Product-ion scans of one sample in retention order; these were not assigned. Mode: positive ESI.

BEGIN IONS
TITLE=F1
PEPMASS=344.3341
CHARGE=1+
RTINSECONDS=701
112.9033 7
128.9530 16
130.0072 8
145.0027 7
175.0145 10
218.0718 9
227.0454 13
228.0500 17
253.9371 7
255.1972 6
255.2299 29
283.1046 9
284.1122 45
287.0668 32
288.0704 100
313.2221 13
326.2152 15
337.0627 8
END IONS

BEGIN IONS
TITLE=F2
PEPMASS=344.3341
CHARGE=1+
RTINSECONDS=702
83.0984 3
119.1281 4
136.8765 3
167.8383 5
175.0285 2
180.0757 2
183.0897 4
189.9385 2
214.8867 3
217.1898 2
225.0140 5
227.0913 3
228.0419 3
231.0453 4
236.1664 3
241.2559 4
244.1495 4
253.2173 3
255.2534 7
263.1169 2
280.2739 6
281.1679 100
282.2543 6
287.2764 40
288.0657 92
289.2596 3
293.2603 3
294.1107 4
299.0075 31
300.0237 3
302.7406 4
308.3398 3
313.2118 3
326.2250 82
327.2833 35
328.2433 3
END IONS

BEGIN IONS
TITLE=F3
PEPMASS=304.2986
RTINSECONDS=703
120.0436 1
148.9847 1
165.1562 1
166.1624 1
169.1108 1
170.1426 1
201.1281 1
202.0320 2
204.2086 2
206.1043 17
212.2325 7
216.1356 1
220.0666 1
221.1075 1
222.0583 12
233.2265 1
248.2050 1
258.2223 1
259.0540 1
260.1905 1
261.2353 1
262.1001 2
263.1138 1
268.2217 3
286.2617 11
287.2280 8
288.1212 30
304.3018 100
END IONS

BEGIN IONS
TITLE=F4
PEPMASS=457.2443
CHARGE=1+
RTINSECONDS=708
156.2035 14
157.0877 12
212.9985 4
221.2272 4
233.2104 5
234.8278 10
250.0586 3
251.0035 4
253.1886 3
285.1461 5
287.2813 4
299.2582 6
317.1673 5
319.3553 5
325.2261 6
328.3258 4
351.1680 5
354.3983 6
358.3139 7
359.0685 11
360.2653 6
371.9821 16
374.1848 5
376.3418 10
379.3016 7
394.9198 12
397.0988 10
399.2149 13
411.1122 8
412.4147 24
414.3219 5
421.2917 12
426.4554 3
427.0965 4
439.2758 100
440.2710 16
END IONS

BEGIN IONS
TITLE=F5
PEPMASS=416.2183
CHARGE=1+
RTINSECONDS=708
175.0150 2
231.0770 2
233.0833 3
234.0867 3
259.0724 2
315.1346 100
371.1970 62
END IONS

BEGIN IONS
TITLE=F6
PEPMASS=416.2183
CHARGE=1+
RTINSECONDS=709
371.1386 100
397.2740 2
398.2001 10
399.1254 14
END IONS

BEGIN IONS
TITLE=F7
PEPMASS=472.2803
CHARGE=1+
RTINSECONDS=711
98.9954 4
107.0496 6
122.9954 3
137.0154 3
139.0273 5
185.2368 3
206.0067 3
249.0070 4
250.1406 3
290.1138 7
297.1938 5
315.1349 10
316.2750 6
335.2196 5
344.2665 10
345.2223 4
386.1643 4
386.9560 9
389.2413 8
391.3101 15
395.4335 4
399.2673 77
409.3751 7
411.2946 9
412.0988 11
413.9782 8
416.2948 10
417.4828 4
426.2195 4
427.2129 100
437.2169 4
440.3864 7
453.3116 11
454.1675 46
455.1381 26
463.3698 9
END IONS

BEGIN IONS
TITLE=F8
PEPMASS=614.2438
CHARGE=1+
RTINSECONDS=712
124.9371 39
142.9475 22
198.9734 11
425.2643 5
509.2024 42
527.2124 100
END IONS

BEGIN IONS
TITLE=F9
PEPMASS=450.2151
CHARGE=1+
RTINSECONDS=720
128.9530 3
293.0322 4
349.0953 100
365.2048 4
391.2233 4
405.1580 27
416.3245 2
END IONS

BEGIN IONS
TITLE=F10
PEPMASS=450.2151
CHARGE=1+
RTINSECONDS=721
240.2477 2
365.2710 3
404.2043 3
405.1776 100
415.3561 3
432.3092 18
433.3362 10
END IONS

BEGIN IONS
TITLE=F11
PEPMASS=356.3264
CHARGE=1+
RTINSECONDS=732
133.9076 4
151.1643 6
152.1122 6
169.1158 9
182.9843 6
186.1680 3
193.0852 2
216.0207 3
230.1724 5
245.1464 4
256.1533 6
261.1787 6
266.0186 4
266.8855 9
268.1175 10
269.0952 7
270.8512 5
271.9911 3
275.2861 18
276.9544 4
279.2888 7
292.2763 5
293.0916 16
297.1913 4
300.1783 6
307.2742 3
310.3535 13
311.1790 100
312.8449 3
318.2242 45
320.2252 19
322.2338 5
325.1432 7
328.9692 3
338.2182 28
339.1636 50
END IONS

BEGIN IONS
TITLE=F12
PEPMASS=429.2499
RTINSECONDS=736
98.9840 100
149.0445 4
208.9524 56
318.9211 12
341.0167 10
359.0273 16
371.1611 2
END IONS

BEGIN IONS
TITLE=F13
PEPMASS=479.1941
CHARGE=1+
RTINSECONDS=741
117.0098 4
147.1161 3
149.0360 6
163.0516 3
179.0461 7
181.0253 40
189.0303 3
193.0621 4
245.0929 4
369.1814 100
391.1053 4
423.1321 6
447.1684 18
479.1936 10
END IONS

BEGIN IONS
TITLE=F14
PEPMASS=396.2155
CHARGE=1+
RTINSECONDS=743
128.9529 3
133.0280 5
147.0802 2
193.0641 50
221.0957 4
231.0793 3
233.0587 10
233.0961 2
249.0901 5
259.0745 11
277.0850 100
318.2082 2
END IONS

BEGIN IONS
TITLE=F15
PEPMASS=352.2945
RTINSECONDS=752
113.0939 3
142.9117 2
159.0385 2
161.1619 6
182.1304 3
193.1752 4
209.0088 4
211.1808 5
236.2445 3
252.0780 2
263.1967 9
265.1352 4
267.8498 2
270.2727 4
275.2455 3
277.1337 18
278.0394 100
278.7776 4
280.3150 13
289.0615 13
292.1880 2
294.3017 6
296.2078 25
297.2435 3
299.2673 2
306.2161 6
307.2291 16
307.8828 2
310.0566 8
316.2665 16
317.3422 8
320.1977 13
324.3194 6
334.3639 42
335.2958 27
END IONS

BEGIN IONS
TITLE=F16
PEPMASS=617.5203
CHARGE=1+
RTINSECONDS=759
128.9538 15
129.0075 4
200.0455 5
211.2431 4
302.2331 20
308.9679 4
320.2423 100
348.8944 6
378.3410 4
446.3609 4
557.9818 5
581.4840 10
END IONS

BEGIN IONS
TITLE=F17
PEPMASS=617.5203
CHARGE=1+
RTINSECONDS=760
178.1585 4
302.3528 4
306.2454 3
320.1797 47
335.3432 4
354.2826 2
415.4615 2
418.1628 3
431.2487 3
437.2711 10
460.2581 5
509.2650 3
511.0089 3
530.2440 3
532.6167 2
535.5640 6
539.2988 2
554.4968 4
557.1940 3
559.3478 3
563.4542 4
567.5735 2
569.6678 2
570.4512 6
571.6973 2
572.3445 5
573.3555 5
581.6304 83
585.6564 4
587.2887 4
590.2800 3
595.7682 4
598.9367 2
599.5547 100
600.4575 39
601.2666 5
END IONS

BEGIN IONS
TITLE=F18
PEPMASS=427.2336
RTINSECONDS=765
111.0394 4
129.0210 17
141.0061 2
269.1104 100
287.1606 22
315.2495 2
342.2088 32
382.3263 3
409.2737 7
410.3062 3
END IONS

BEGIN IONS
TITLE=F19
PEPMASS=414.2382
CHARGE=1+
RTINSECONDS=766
129.1119 5
213.0882 5
221.0391 7
247.1344 5
255.1615 4
256.1749 5
269.0826 8
270.1992 8
287.2127 7
297.1928 4
300.0102 5
308.2518 4
312.2470 7
313.0376 26
314.2567 5
322.3790 10
325.3142 4
326.8749 5
329.0271 5
332.0779 5
333.3398 10
336.2259 67
352.3087 68
354.1248 54
357.2743 5
358.1366 14
369.3204 93
370.2280 10
372.1968 5
382.3027 10
385.3530 4
395.3268 12
396.2679 100
397.0960 9
405.7900 7
412.2878 7
END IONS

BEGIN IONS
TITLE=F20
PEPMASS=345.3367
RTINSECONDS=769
128.9525 7
141.9326 6
233.0869 9
235.8811 8
246.1465 27
291.9449 6
313.2240 100
327.2287 13
END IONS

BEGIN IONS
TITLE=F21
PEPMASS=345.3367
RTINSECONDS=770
189.1149 6
203.2161 14
206.9451 2
217.0580 6
221.0642 2
222.1147 2
227.1068 8
230.0900 5
235.1371 8
236.1481 5
245.2043 3
246.0851 22
249.2006 4
255.1852 5
256.1872 3
260.1263 8
261.0302 3
281.2429 21
282.2457 69
289.2119 13
293.2827 8
298.0093 6
299.2324 14
300.1218 21
309.1904 12
313.2515 59
314.1147 3
326.1697 9
327.2264 100
328.0394 6
END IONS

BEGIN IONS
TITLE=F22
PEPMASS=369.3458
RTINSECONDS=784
144.9962 2
327.0772 100
328.0789 3
369.3510 14
END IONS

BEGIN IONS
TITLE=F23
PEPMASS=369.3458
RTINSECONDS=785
122.0745 3
147.1198 3
177.1234 2
179.0930 3
195.2403 4
197.1052 3
215.0922 3
227.1317 2
237.2533 2
239.2247 3
281.1152 4
285.1834 5
292.2714 8
296.2116 100
297.3619 2
306.2667 3
309.1664 9
310.2168 3
313.2121 22
324.1950 59
324.9170 2
327.0986 57
328.1378 7
331.3977 2
333.3170 6
337.1223 3
342.1875 4
351.3158 36
352.2850 13
END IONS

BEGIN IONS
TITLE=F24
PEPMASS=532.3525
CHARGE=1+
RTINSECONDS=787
319.1087 4
375.1710 100
431.2336 80
487.2960 28
532.3538 5
END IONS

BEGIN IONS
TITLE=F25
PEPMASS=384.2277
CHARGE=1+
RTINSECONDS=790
227.0461 18
283.1086 100
339.1709 32
END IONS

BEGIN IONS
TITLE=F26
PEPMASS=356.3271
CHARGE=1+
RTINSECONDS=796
113.0321 4
130.0482 3
141.0659 4
151.0439 7
163.1896 5
180.8893 3
199.0472 12
227.0667 4
237.2490 10
238.2434 8
249.0542 3
251.0725 7
255.1119 10
256.0770 9
260.3282 5
264.1955 4
267.9921 6
268.8472 6
272.2102 9
273.9700 9
283.1372 15
284.2267 35
286.1113 4
291.0221 4
292.1214 7
293.2595 4
300.1529 11
310.1635 10
311.1974 100
318.3694 11
320.2296 12
324.2816 12
328.8447 5
338.2124 45
339.2194 29
END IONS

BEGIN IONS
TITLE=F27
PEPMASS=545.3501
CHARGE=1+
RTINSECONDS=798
173.9392 11
193.0228 13
211.0868 10
227.9312 11
232.1472 7
233.0674 10
253.3192 9
256.9623 11
272.0966 14
284.2538 20
291.2561 24
313.1087 9
320.3147 14
341.1788 15
392.3389 8
404.1361 11
415.1780 14
417.0945 7
425.3039 11
447.2162 85
459.4773 20
460.4763 26
465.6554 11
480.1410 9
481.5612 24
482.4021 13
483.2031 9
484.3603 13
485.9249 7
488.5047 13
499.4842 9
500.9822 26
510.5688 21
527.0187 100
527.7244 56
528.3823 20
END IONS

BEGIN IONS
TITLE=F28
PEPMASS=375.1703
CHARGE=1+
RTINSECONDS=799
263.0463 50
319.1089 100
375.1713 55
END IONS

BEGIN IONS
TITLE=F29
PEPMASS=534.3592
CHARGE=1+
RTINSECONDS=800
204.2224 2
320.1110 4
360.3481 2
375.1711 17
376.1744 77
377.1774 88
431.2352 4
432.2368 42
433.2404 100
474.8714 2
488.3017 7
489.3032 46
534.3580 10
END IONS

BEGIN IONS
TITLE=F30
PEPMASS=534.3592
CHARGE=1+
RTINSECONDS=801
432.2231 8
433.2229 18
488.4258 20
489.2884 100
END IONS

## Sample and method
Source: Mus musculus
Acquired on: LTQ Orbitrap Velos
Study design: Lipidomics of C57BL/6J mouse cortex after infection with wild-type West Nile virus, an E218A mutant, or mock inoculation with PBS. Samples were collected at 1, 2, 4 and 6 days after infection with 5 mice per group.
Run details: material: brain cortex; strain: C57BL/6J; extract: MPLEx chloroform/methanol, lipid phase; treatment: mock (PBS); method: LC-MS/MS lipidomics, positive mode, C18 150 mm; time: 4 days
Data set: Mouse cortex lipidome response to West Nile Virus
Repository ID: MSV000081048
